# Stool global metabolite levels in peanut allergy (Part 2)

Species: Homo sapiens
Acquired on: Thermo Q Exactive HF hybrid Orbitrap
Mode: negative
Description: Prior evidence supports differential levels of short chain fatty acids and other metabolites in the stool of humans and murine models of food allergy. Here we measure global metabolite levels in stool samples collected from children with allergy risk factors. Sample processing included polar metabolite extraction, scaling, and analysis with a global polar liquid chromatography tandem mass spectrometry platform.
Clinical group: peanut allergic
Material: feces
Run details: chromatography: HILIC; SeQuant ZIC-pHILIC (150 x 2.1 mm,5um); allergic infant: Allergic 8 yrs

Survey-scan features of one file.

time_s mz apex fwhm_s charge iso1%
727 239.056 7.4e4 14 - -
727 145.013 7.4e4 15 - -
727 251.056 6.2e4 11 - -
727 299.088 4.7e4 9 - -
727 260.023 4.5e4 19 - -
728 96.969 1.2e5 35 - -
728 214.048 4.5e4 15 - -
729 221.066 2.1e5 16 1 7
729 188.986 1.8e5 13 - -
729 80.974 1.3e5 15 - -
729 141.019 7.9e4 11 - -
729 237.061 7.8e4 30 - -
729 275.078 6.9e4 18 - -
729 130.050 6.4e4 10 - -
729 111.008 5.7e4 9 - -
731 216.051 2.4e5 15 1 10
731 307.126 1.1e5 14 - -
731 108.041 8.9e4 8 - -
731 167.034 7.3e4 14 - -
731 287.077 6.4e4 12 - -
731 329.108 5.3e4 11 - -
732 185.008 7.3e4 13 - -
732 286.057 5.0e4 13 - -
732 190.035 4.7e4 15 - -
732 174.000 4.5e4 11 - -
734 174.129 2.2e5 6 - -
734 247.093 1.6e5 18 - -
734 110.984 9.3e4 12 - -
734 111.044 4.8e4 17 - -
734 118.050 4.2e4 9 - -
734 125.023 4.2e4 13 - -
734 91.039 4.0e4 13 - -
735 237.084 1.6e5 16 - -
735 117.041 1.1e5 7 - -
735 108.042 6.1e4 6 - -
735 90.027 5.5e4 55 - -
735 123.901 5.3e4 13 - -
735 135.044 4.6e4 30 - -
735 179.071 4.3e4 14 - -
735 165.055 4.1e4 23 - -
737 93.034 1.9e5 37 - -
737 157.061 5.9e4 13 - -
737 112.040 5.3e4 17 - -
737 125.035 4.9e4 22 - -
737 193.017 4.3e4 9 - -
738 371.165 2.6e5 14 1 20
738 175.085 2.2e5 11 - -
738 103.039 1.2e5 8 - -
738 214.035 9.8e4 33 - -
738 257.125 8.5e4 16 - -
738 173.544 5.0e4 12 - -
738 129.091 5.0e4 25 - -
738 321.141 4.9e4 13 - -
738 273.134 4.8e4 10 - -
738 89.008 4.7e4 10 - -
738 173.057 4.3e4 10 - -
740 258.071 1.0e5 17 - -
740 131.054 7.9e4 12 - -
740 283.264 6.1e4 72 - -
740 117.319 5.5e4 13 - -
740 116.718 4.9e4 16 - -
740 139.000 4.1e4 12 - -
741 143.107 1.6e5 55 - -
741 322.125 1.0e5 12 - -
741 131.071 9.7e4 21 - -
741 87.008 8.6e4 34 - -
741 101.023 7.9e4 27 - -
741 249.062 7.2e4 16 - -
741 85.029 6.9e4 17 - -
741 516.204 5.0e4 13 - -
741 292.115 4.1e4 6 - -
742 103.039 2.2e5 11 - -
742 121.029 1.4e5 27 - -
742 230.046 1.3e5 17 - -
742 115.076 1.2e5 31 - -
742 101.023 1.2e5 18 - -
742 195.040 9.7e4 14 - -
742 251.003 8.6e4 15 - -
742 303.053 8.3e4 10 - -
742 190.017 8.0e4 14 - -
742 246.145 5.4e4 10 - -
742 344.107 5.3e4 10 - -
742 148.043 4.5e4 17 - -
742 93.000 4.1e4 68 - -
742 176.071 4.0e4 29 - -
744 116.995 2.6e5 8 1 5
744 146.607 6.8e4 14 - -
744 147.453 6.8e4 14 - -
744 130.022 6.6e4 9 - -
744 379.057 5.9e4 11 - -
744 92.021 5.0e4 33 - -
744 182.045 4.3e4 7 - -
745 99.008 2.2e5 13 - -
745 101.060 1.4e5 11 - -
745 245.114 8.4e4 11 - -
745 85.028 8.2e4 26 - -
745 111.019 7.1e4 41 - -
745 165.019 4.9e4 16 - -
745 139.001 4.3e4 12 - -
745 233.078 4.0e4 31 - -
746 295.067 1.6e5 15 - -
746 166.054 1.1e5 27 - -
746 169.011 7.3e4 11 - -
746 129.055 6.0e4 20 - -
746 89.038 5.1e4 35 - -
746 94.963 4.9e4 30 - -
746 489.146 4.4e4 9 - -
746 121.016 4.2e4 7 - -
746 94.996 4.2e4 17 - -
749 341.109 1.5e5 54 1 21
749 131.071 9.1e4 24 - -
749 171.138 7.3e4 12 - -
749 91.039 5.6e4 48 - -
749 245.938 5.5e4 14 - -
749 98.024 5.4e4 45 - -
749 89.008 4.8e4 26 - -
749 87.008 4.7e4 14 - -
749 105.935 4.3e4 5 - -
749 174.985 4.3e4 28 - -
750 157.123 1.7e5 205 - -
750 99.008 9.9e4 5 - -
750 164.071 7.0e4 40 - -
750 187.996 6.6e4 18 - -
750 95.979 6.4e4 9 - -
750 117.055 4.3e4 17 - -
750 103.998 4.1e4 13 - -
752 134.960 1.5e5 36 - -
752 239.067 7.0e4 14 - -
752 216.135 6.1e4 16 - -
752 96.976 4.6e4 6 - -
752 131.090 4.6e4 9 - -
752 199.170 4.4e4 66 - -
752 204.051 4.0e4 13 - -
753 111.019 6.4e4 20 - -
753 122.000 5.0e4 6 - -
753 110.984 4.8e4 5 - -
753 89.008 4.5e4 6 - -
753 129.055 4.4e4 7 - -
754 82.503 1.6e5 20 - -
754 157.014 1.0e5 14 - -
754 195.029 7.0e4 28 - -
754 117.055 4.5e4 31 - -
755 189.040 9.7e4 19 - -
755 287.944 6.1e4 20 - -
755 301.072 6.0e4 19 - -
755 122.967 4.2e4 9 - -
755 305.088 4.1e4 15 - -
757 95.979 6.7e4 14 - -
758 159.029 8.0e4 15 - -
758 169.014 4.6e4 14 - -
759 145.014 2.2e5 19 - -
759 203.067 7.0e4 33 - -
759 171.139 6.3e4 16 - -
759 167.997 5.0e4 14 - -
759 94.963 4.7e4 20 - -
760 240.051 5.2e4 15 - -
760 122.967 4.7e4 7 - -
762 111.019 6.7e4 31 - -
763 163.024 1.3e5 11 - -
763 182.009 1.1e5 13 - -
763 314.088 7.0e4 15 - -
763 128.035 4.4e4 16 - -
763 297.107 4.4e4 14 - -
764 259.046 5.3e4 24 1 17
764 103.039 4.0e4 14 - -
765 128.017 2.7e5 11 - -
765 161.009 6.2e4 15 - -
765 96.976 4.0e4 6 - -
767 101.024 6.0e4 25 - -
767 90.027 4.9e4 29 - -
768 121.029 1.3e5 29 - -
768 171.029 7.9e4 13 - -
769 221.066 7.3e4 17 - -
769 172.025 4.2e4 9 - -
770 102.055 6.9e4 40 - -
770 172.957 5.6e4 14 - -
772 123.901 4.3e4 43 - -
774 247.031 7.7e4 14 - -
774 204.992 5.0e4 17 - -
774 96.976 4.1e4 17 - -
776 225.007 6.8e4 16 - -
778 129.055 4.1e4 18 - -
780 167.002 2.3e5 12 1 3
781 89.008 4.1e4 8 - -
782 212.020 1.4e5 15 1 8
784 166.957 9.4e4 41 - -
784 309.098 6.3e4 13 1 13
784 198.040 6.0e4 17 - -
784 281.248 4.4e4 7 1 25
786 87.008 5.1e4 35 - -
786 89.039 4.5e4 8 - -
788 164.071 5.4e4 12 - -
789 503.162 9.2e4 38 - -
789 131.071 6.9e4 31 - -
793 163.024 1.5e5 14 - -
793 164.071 6.3e4 21 - -
793 235.046 4.4e4 21 - -
795 89.008 4.0e4 8 - -
798 266.088 1.2e5 13 1 8
798 165.019 1.0e5 15 1 12
